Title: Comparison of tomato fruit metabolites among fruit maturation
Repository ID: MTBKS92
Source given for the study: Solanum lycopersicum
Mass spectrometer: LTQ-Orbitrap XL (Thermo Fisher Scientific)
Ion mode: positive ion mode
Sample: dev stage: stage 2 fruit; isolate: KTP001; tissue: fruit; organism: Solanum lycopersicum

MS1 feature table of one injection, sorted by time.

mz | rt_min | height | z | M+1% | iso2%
235.175 | 68.64 | 7.5e4 | - | - | -
577.755 | 68.71 | 3.8e4 | - | - | -
577.655 | 68.74 | 3.4e4 | - | - | -
199.302 | 68.81 | 6.2e4 | - | - | -
327.120 | 68.87 | 4.7e4 | - | - | -
327.127 | 68.91 | 5.0e4 | - | - | -
577.891 | 68.94 | 3.3e4 | - | - | -
327.132 | 68.97 | 4.7e4 | - | - | -
235.177 | 69.00 | 1.0e5 | - | - | -
788.607 | 69.07 | 3.3e4 | - | - | -
540.947 | 69.17 | 5.1e4 | - | - | -
327.121 | 69.17 | 4.2e4 | - | - | -
578.017 | 69.17 | 3.2e4 | - | - | -
171.102 | 69.23 | 4.0e4 | - | - | -
786.601 | 69.26 | 2.3e5 | - | - | -
535.271 | 69.26 | 3.5e4 | - | - | -
327.134 | 69.36 | 4.9e4 | - | - | -
577.978 | 69.36 | 3.2e4 | - | - | -
130.050 | 69.46 | 2.5e5 | - | - | -
235.184 | 69.46 | 1.0e5 | - | - | -
235.176 | 69.46 | 7.8e4 | - | - | -
327.139 | 69.46 | 5.8e4 | - | - | -
309.987 | 69.46 | 4.1e4 | - | - | -
102.092 | 69.46 | 3.6e4 | - | - | -
235.189 | 69.49 | 5.4e4 | - | - | -
285.170 | 69.49 | 3.2e4 | - | - | -
382.029 | 69.52 | 7.7e4 | - | - | -
818.412 | 69.52 | 3.4e4 | 1 | 40 | -
577.948 | 69.56 | 4.0e4 | - | - | -
199.298 | 69.59 | 6.4e4 | - | - | -
327.143 | 69.59 | 4.7e4 | - | - | -
235.191 | 69.59 | 3.5e4 | - | - | -
307.990 | 69.65 | 3.2e4 | - | - | -
577.995 | 69.69 | 3.5e4 | - | - | -
787.604 | 69.72 | 1.0e5 | - | - | -
235.176 | 69.75 | 1.0e5 | - | - | -
199.293 | 69.91 | 4.5e4 | - | - | -
235.184 | 69.98 | 7.7e4 | - | - | -
327.144 | 69.98 | 4.1e4 | - | - | -
378.044 | 69.98 | 3.8e4 | - | - | -
